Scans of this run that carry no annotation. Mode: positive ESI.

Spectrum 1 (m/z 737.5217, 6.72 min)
- [97.0675,22]
- [113.0622,27]
- [115.0803,23]
- [123.0449,60]
- [123.0845,30]
- [131.0742,19]
- [137.0601,50]
- [163.0787,25]
- [179.1093,20]
- [193.0869,23]
- [195.1047,27]
- [197.0838,44]
- [209.0856,42]
- [211.0979,20]
- [221.1186,23]
- [223.1011,32]
- [237.1184,33]
- [239.0950,24]
- [251.1352,20]
- [351.1912,22]
- [365.1478,23]
- [393.2382,21]
- [395.1761,26]
- [397.1956,37]
- [735.4435,48]
- [735.4955,22]
- [735.9409,44]
- [737.5219,1000]

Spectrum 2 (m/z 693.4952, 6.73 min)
- [89.0622,26]
- [101.0624,17]
- [123.0447,29]
- [123.0831,17]
- [137.0622,27]
- [153.0949,12]
- [179.0709,14]
- [179.1066,14]
- [181.0880,19]
- [193.0886,22]
- [195.1052,17]
- [197.0839,16]
- [209.0851,21]
- [211.0986,14]
- [221.1181,12]
- [235.1355,18]
- [237.1153,14]
- [251.1302,13]
- [295.1599,17]
- [323.1584,17]
- [329.1578,14]
- [351.1877,30]
- [353.1734,17]
- [365.1491,40]
- [691.4186,28]
- [691.4672,20]
- [691.9178,15]
- [693.4962,1000]

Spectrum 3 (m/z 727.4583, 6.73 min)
- [89.0618,62]
- [123.0447,151]
- [123.0827,73]
- [133.0894,91]
- [137.0603,118]
- [177.0956,103]
- [177.1194,89]
- [179.0721,89]
- [179.1133,85]
- [181.0869,95]
- [193.0873,95]
- [195.1059,119]
- [197.0847,70]
- [209.0850,146]
- [223.1014,69]
- [237.1163,87]
- [253.1142,60]
- [255.1251,103]
- [267.1264,63]
- [283.1253,66]
- [295.1623,60]
- [325.1751,59]
- [337.1728,67]
- [355.1794,81]
- [365.1465,103]
- [383.2123,59]
- [385.1932,83]
- [727.4545,1000]

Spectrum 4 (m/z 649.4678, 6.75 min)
- [89.0626,11]
- [97.0658,14]
- [99.0469,15]
- [123.0451,19]
- [123.0825,21]
- [125.0632,12]
- [137.0596,17]
- [163.0765,15]
- [165.0965,14]
- [179.0733,12]
- [179.1111,17]
- [181.0888,12]
- [195.1051,21]
- [197.0822,17]
- [209.0868,11]
- [221.1242,10]
- [223.0983,13]
- [237.1155,15]
- [251.1301,12]
- [255.1273,12]
- [297.1407,10]
- [323.1537,19]
- [329.1673,22]
- [341.1629,12]
- [343.1854,13]
- [365.1506,25]
- [387.2078,12]
- [649.4680,1000]

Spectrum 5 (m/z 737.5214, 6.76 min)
- [113.0617,16]
- [121.0661,18]
- [123.0444,30]
- [123.0843,18]
- [131.0767,17]
- [137.0597,39]
- [137.0991,16]
- [163.0781,18]
- [181.0876,27]
- [191.1134,14]
- [195.1043,14]
- [197.0838,28]
- [209.0850,30]
- [221.1214,14]
- [237.1155,23]
- [271.1236,13]
- [293.1421,16]
- [295.1570,14]
- [311.1570,13]
- [323.1562,14]
- [329.1643,21]
- [395.1739,16]
- [397.1973,24]
- [403.2105,20]
- [421.1985,13]
- [423.2107,14]
- [735.4501,16]
- [737.5230,1000]

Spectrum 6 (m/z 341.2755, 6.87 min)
- [95.0490,39]
- [97.0704,47]
- [99.0451,49]
- [109.0668,108]
- [109.1030,134]
- [111.0812,60]
- [121.1030,37]
- [123.0449,67]
- [123.0824,169]
- [123.1192,38]
- [125.1004,57]
- [133.1058,67]
- [137.0985,50]
- [139.0784,67]
- [163.0763,49]
- [163.1135,37]
- [165.0968,47]
- [169.0916,41]
- [175.1164,45]
- [177.0975,48]
- [179.1109,46]
- [181.0871,45]
- [183.0683,83]
- [193.0877,62]
- [209.0845,230]
- [211.1012,45]
- [255.1281,56]
- [341.2758,1000]

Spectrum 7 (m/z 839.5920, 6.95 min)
- [113.0616,11]
- [123.0442,35]
- [133.0893,14]
- [137.0613,26]
- [137.1008,12]
- [181.0894,25]
- [193.0875,13]
- [195.1030,14]
- [197.0833,18]
- [209.0827,14]
- [211.1017,12]
- [223.0973,17]
- [237.1195,11]
- [255.1256,27]
- [267.1319,16]
- [269.1438,13]
- [271.1227,12]
- [277.1476,11]
- [311.1561,16]
- [323.1550,14]
- [383.2096,11]
- [413.1913,19]
- [419.2043,14]
- [425.2291,14]
- [443.2384,14]
- [837.4490,12]
- [837.5787,12]
- [839.5919,1000]

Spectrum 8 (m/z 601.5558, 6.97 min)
- [97.1031,78]
- [121.1038,90]
- [125.0987,102]
- [129.0941,64]
- [135.1198,187]
- [139.1149,162]
- [143.1103,81]
- [149.1362,178]
- [153.1311,195]
- [157.1262,89]
- [163.1521,181]
- [167.1471,159]
- [171.1422,99]
- [177.1683,146]
- [181.1632,130]
- [185.1582,114]
- [191.1843,112]
- [195.1793,122]
- [199.1739,98]
- [209.1957,115]
- [213.1905,99]
- [227.2070,74]
- [247.2485,675]
- [248.2513,133]
- [265.2595,1000]
- [266.2631,218]
- [283.2708,938]
- [284.2736,198]

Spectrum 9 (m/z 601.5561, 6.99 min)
- [97.0666,80]
- [97.1038,83]
- [111.1198,76]
- [121.1037,116]
- [125.0990,108]
- [135.1201,190]
- [139.1149,150]
- [143.1095,93]
- [149.1360,219]
- [153.1312,183]
- [157.1264,104]
- [163.1523,190]
- [167.1472,194]
- [171.1418,85]
- [177.1687,123]
- [181.1635,149]
- [185.1585,100]
- [191.1840,133]
- [195.1789,134]
- [199.1744,110]
- [209.1953,88]
- [213.1907,81]
- [247.2487,683]
- [248.2525,152]
- [265.2596,1000]
- [266.2628,220]
- [283.2706,869]
- [284.2737,200]

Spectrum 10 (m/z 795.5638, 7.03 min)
- [123.0457,9]
- [181.0898,7]
- [197.0819,7]
- [209.0835,11]
- [237.1156,6]
- [251.1305,6]
- [323.1561,5]
- [403.2045,6]
- [795.5630,1000]

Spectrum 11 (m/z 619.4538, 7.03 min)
- [123.0451,7]
- [197.0841,6]
- [393.9797,7]
- [413.9904,6]
- [415.9866,5]
- [455.9966,8]
- [476.0051,6]
- [478.0000,16]
- [540.0192,37]
- [558.0347,10]
- [617.4398,6]
- [619.4542,1000]

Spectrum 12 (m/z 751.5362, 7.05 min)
- [123.0449,8]
- [181.0870,8]
- [209.0833,6]
- [751.5359,1000]

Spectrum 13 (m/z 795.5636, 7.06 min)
- [123.0445,9]
- [133.0885,5]
- [137.0595,10]
- [181.0882,5]
- [197.0811,7]
- [209.0844,6]
- [223.1006,6]
- [255.1254,9]
- [341.1673,5]
- [795.5629,1000]

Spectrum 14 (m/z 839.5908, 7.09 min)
- [89.0620,11]
- [97.0671,17]
- [121.0643,12]
- [123.0436,44]
- [123.0828,31]
- [124.0496,9]
- [131.0754,11]
- [137.0575,10]
- [139.0766,12]
- [165.0556,11]
- [181.0884,22]
- [193.0867,10]
- [195.1045,19]
- [197.0816,16]
- [211.0952,11]
- [237.1168,10]
- [253.1135,10]
- [267.1265,11]
- [271.1184,14]
- [295.1549,11]
- [311.1508,11]
- [341.1650,12]
- [379.1829,10]
- [381.2045,9]
- [425.2264,10]
- [443.2311,11]
- [707.5334,9]
- [839.5912,1000]

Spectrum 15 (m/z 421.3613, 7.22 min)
- [89.0614,217]
- [95.0885,137]
- [97.0663,161]
- [107.0893,98]
- [109.0695,101]
- [111.0857,92]
- [121.1037,143]
- [123.0832,142]
- [123.1203,148]
- [133.0892,168]
- [134.9866,137]
- [137.0987,92]
- [152.9978,326]
- [155.1092,89]
- [162.9816,185]
- [163.1161,105]
- [167.0731,80]
- [180.9928,1000]
- [193.0861,114]
- [195.1277,86]
- [199.0040,82]
- [223.0976,131]
- [237.0540,79]
- [237.1132,81]
- [277.1446,96]
- [419.2422,105]
- [419.2875,114]
- [419.3234,285]

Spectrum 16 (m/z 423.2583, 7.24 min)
- [89.0615,20]
- [123.0425,29]
- [123.0819,26]
- [134.9868,159]
- [152.9981,286]
- [162.9824,332]
- [180.9931,1000]
- [181.9978,39]
- [199.0036,85]
- [237.0571,35]
- [237.1161,27]
- [421.2253,20]

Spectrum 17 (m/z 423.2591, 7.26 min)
- [95.0874,24]
- [107.0881,30]
- [123.0447,46]
- [123.0847,40]
- [134.9863,271]
- [152.9975,422]
- [162.9826,391]
- [163.9855,21]
- [165.0927,35]
- [180.9934,1000]
- [181.9967,54]
- [193.0889,24]
- [195.1048,22]
- [199.0051,100]
- [237.0552,42]
- [237.1158,52]
- [239.0933,20]
- [295.1579,25]
- [363.2984,22]
- [365.1974,20]

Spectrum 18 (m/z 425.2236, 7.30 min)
- [93.0715,121]
- [95.0871,125]
- [97.0667,81]
- [99.0479,88]
- [107.0886,92]
- [111.0805,90]
- [119.0879,96]
- [121.1039,99]
- [123.0442,267]
- [123.0822,337]
- [123.1187,99]
- [134.9882,126]
- [152.9969,192]
- [162.9824,353]
- [165.0944,150]
- [177.0920,118]
- [179.0729,87]
- [179.1102,128]
- [180.9933,1000]
- [181.0870,195]
- [193.0865,91]
- [195.1024,156]
- [209.0819,144]
- [221.1197,116]
- [237.1127,327]
- [277.1431,89]
- [293.1440,96]
- [425.2232,101]

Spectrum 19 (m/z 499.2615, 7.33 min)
- [97.0664,246]
- [113.0621,238]
- [121.1038,368]
- [123.0439,1000]
- [123.0827,665]
- [137.0609,340]
- [137.0998,329]
- [139.0787,303]
- [177.0908,337]
- [179.0732,351]
- [179.1066,221]
- [181.0878,511]
- [195.1050,252]
- [197.0834,308]
- [209.0826,317]
- [237.1144,716]
- [249.1136,261]
- [251.1303,311]
- [253.1086,396]
- [253.1436,267]
- [255.1277,216]
- [267.1261,303]
- [269.1417,258]
- [293.1372,238]
- [295.1583,402]
- [309.1358,246]
- [367.1802,246]
- [499.2629,236]

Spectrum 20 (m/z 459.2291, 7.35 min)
- [95.0859,26]
- [97.0656,34]
- [107.0876,30]
- [121.0655,26]
- [123.0438,108]
- [123.0823,75]
- [123.1177,27]
- [125.0608,25]
- [135.0838,25]
- [137.0597,69]
- [137.0987,34]
- [139.0767,35]
- [165.0551,30]
- [165.0939,69]
- [169.0890,37]
- [179.1078,31]
- [181.0870,50]
- [183.0666,45]
- [193.0897,29]
- [195.1032,31]
- [197.0835,51]
- [209.0819,36]
- [237.1123,53]
- [255.1288,49]
- [269.1380,39]
- [325.1677,24]
- [457.2147,26]
- [457.3585,1000]

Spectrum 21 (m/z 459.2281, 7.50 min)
- [97.0661,89]
- [109.1014,34]
- [111.0441,57]
- [113.0626,55]
- [115.0782,48]
- [121.0661,42]
- [121.1037,35]
- [123.0438,179]
- [123.0819,104]
- [137.0611,63]
- [137.0996,43]
- [139.0775,45]
- [163.0742,45]
- [165.0547,40]
- [165.0921,94]
- [179.0697,63]
- [179.1088,56]
- [181.0882,60]
- [183.0670,59]
- [195.1033,60]
- [197.0823,87]
- [209.0800,45]
- [211.0988,46]
- [251.1297,38]
- [255.1259,77]
- [269.1396,83]
- [329.1621,54]
- [457.3573,1000]

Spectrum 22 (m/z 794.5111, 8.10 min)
- [123.0431,83]
- [123.0800,82]
- [131.0710,139]
- [137.0589,92]
- [157.1243,46]
- [175.1352,60]
- [181.0879,49]
- [195.0993,65]
- [197.0782,79]
- [209.0819,147]
- [211.0939,57]
- [223.0949,51]
- [235.1348,53]
- [237.1097,82]
- [255.1253,57]
- [267.1198,46]
- [269.1383,53]
- [329.1567,57]
- [353.1558,45]
- [385.1817,50]
- [397.1899,49]
- [409.2261,48]
- [415.1949,66]
- [421.2172,49]
- [453.2079,53]
- [477.2345,44]
- [758.4951,83]
- [794.5034,1000]

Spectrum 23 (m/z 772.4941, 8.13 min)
- [123.0411,193]
- [123.0812,93]
- [131.0711,85]
- [137.0574,159]
- [181.0854,91]
- [193.0851,68]
- [195.0991,81]
- [197.0819,98]
- [209.0778,100]
- [237.1107,112]
- [251.1259,91]
- [253.1091,94]
- [255.1233,96]
- [267.1227,114]
- [293.1347,69]
- [295.1533,71]
- [311.1503,70]
- [323.1519,68]
- [325.1646,63]
- [329.1603,103]
- [353.1573,71]
- [369.1877,72]
- [385.1857,88]
- [397.1783,63]
- [415.1997,63]
- [453.2091,69]
- [736.4811,72]
- [772.4918,1000]

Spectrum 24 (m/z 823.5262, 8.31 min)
- [95.0842,73]
- [97.0666,60]
- [115.0750,93]
- [117.0913,67]
- [123.0407,117]
- [123.0813,102]
- [131.0701,135]
- [137.0582,137]
- [137.0950,66]
- [177.0889,71]
- [181.0841,106]
- [193.0841,66]
- [195.0995,100]
- [197.0773,172]
- [209.0771,112]
- [223.0945,69]
- [235.1298,68]
- [237.1112,71]
- [255.1208,105]
- [295.1508,62]
- [329.1591,121]
- [381.1921,70]
- [385.1823,72]
- [387.2019,80]
- [397.1895,70]
- [411.1942,64]
- [787.5140,64]
- [823.5223,1000]

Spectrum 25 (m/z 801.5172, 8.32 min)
- [97.0647,55]
- [113.0587,52]
- [117.0909,91]
- [123.0423,181]
- [123.0805,155]
- [131.0701,75]
- [137.0585,75]
- [177.0887,73]
- [193.0860,51]
- [195.1016,103]
- [197.0785,122]
- [209.0796,148]
- [251.1266,80]
- [253.1061,91]
- [255.1232,107]
- [267.1213,59]
- [283.1170,58]
- [295.1514,59]
- [323.1499,70]
- [325.1564,52]
- [341.1599,60]
- [367.1743,66]
- [381.1938,53]
- [385.1833,62]
- [411.2037,53]
- [425.2204,62]
- [443.2286,109]
- [801.5106,1000]

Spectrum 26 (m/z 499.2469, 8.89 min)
- [111.0810,201]
- [113.0588,198]
- [121.0607,257]
- [123.0409,1000]
- [123.0795,461]
- [137.0554,383]
- [137.0950,260]
- [177.0868,208]
- [179.0670,346]
- [179.1035,308]
- [181.0829,728]
- [193.0817,484]
- [195.0989,485]
- [197.0768,428]
- [209.0773,293]
- [223.0922,367]
- [235.1290,306]
- [237.1086,679]
- [239.0862,240]
- [251.1227,231]
- [253.1059,271]
- [255.1196,423]
- [267.1186,233]
- [295.1473,333]
- [311.1411,216]
- [369.1848,318]
- [497.2620,302]
- [499.2439,254]

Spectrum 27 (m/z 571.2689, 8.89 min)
- [97.0648,209]
- [123.0399,1000]
- [123.0792,281]
- [137.0565,431]
- [177.0867,215]
- [179.1030,245]
- [181.0812,527]
- [183.0598,306]
- [193.0829,251]
- [195.0991,454]
- [197.0779,521]
- [209.0766,461]
- [211.0914,211]
- [221.1126,214]
- [223.0932,217]
- [237.1077,511]
- [251.0851,270]
- [251.1239,381]
- [253.1024,219]
- [255.1166,298]
- [267.1175,286]
- [295.1484,346]
- [297.1324,272]
- [309.1621,220]
- [311.1438,384]
- [325.1603,289]
- [329.1552,482]
- [569.2936,234]

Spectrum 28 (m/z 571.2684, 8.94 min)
- [123.0399,1000]
- [123.0792,600]
- [137.0567,573]
- [139.0744,261]
- [153.0895,249]
- [179.0639,305]
- [181.0810,507]
- [183.0611,271]
- [193.0823,337]
- [195.0967,413]
- [197.0780,554]
- [209.0771,504]
- [221.1116,290]
- [223.0933,323]
- [237.1072,529]
- [253.1374,290]
- [255.1168,381]
- [265.1371,252]
- [267.1192,547]
- [295.1128,277]
- [295.1483,494]
- [309.1278,331]
- [311.1432,325]
- [313.1594,260]
- [325.1600,409]
- [329.1554,529]
- [569.2914,296]
- [571.2695,252]

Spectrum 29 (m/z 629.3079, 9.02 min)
- [121.0610,278]
- [123.0406,1000]
- [123.0786,433]
- [137.0568,908]
- [181.0813,814]
- [183.0620,427]
- [193.0831,364]
- [195.0984,504]
- [197.0754,548]
- [209.0777,647]
- [223.0910,295]
- [225.0724,296]
- [237.1083,560]
- [239.0869,293]
- [251.1237,320]
- [253.1037,305]
- [255.1194,486]
- [265.1015,340]
- [295.1488,438]
- [311.1421,494]
- [323.1427,433]
- [325.1593,494]
- [327.1382,393]
- [329.1541,841]
- [341.1598,635]
- [369.1846,323]
- [385.1806,402]
- [627.3386,310]

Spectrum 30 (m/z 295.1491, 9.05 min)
- [95.0842,141]
- [97.0622,81]
- [107.0815,81]
- [109.1001,136]
- [111.0421,85]
- [111.0795,94]
- [119.0805,102]
- [121.0989,148]
- [123.0408,238]
- [123.0797,473]
- [137.0569,117]
- [137.0950,296]
- [153.0533,78]
- [159.1167,83]
- [165.0905,77]
- [179.0657,745]
- [179.1035,176]
- [181.0836,160]
- [195.0971,291]
- [221.1142,87]
- [223.0939,162]
- [235.0943,80]
- [235.1274,151]
- [237.1080,1000]
- [238.1104,146]
- [293.1325,151]
- [293.1707,120]
- [295.1470,254]

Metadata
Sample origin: Homo sapiens
Instrument: maXis
Run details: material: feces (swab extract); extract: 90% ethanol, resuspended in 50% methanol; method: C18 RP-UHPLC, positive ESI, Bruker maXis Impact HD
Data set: feeding study
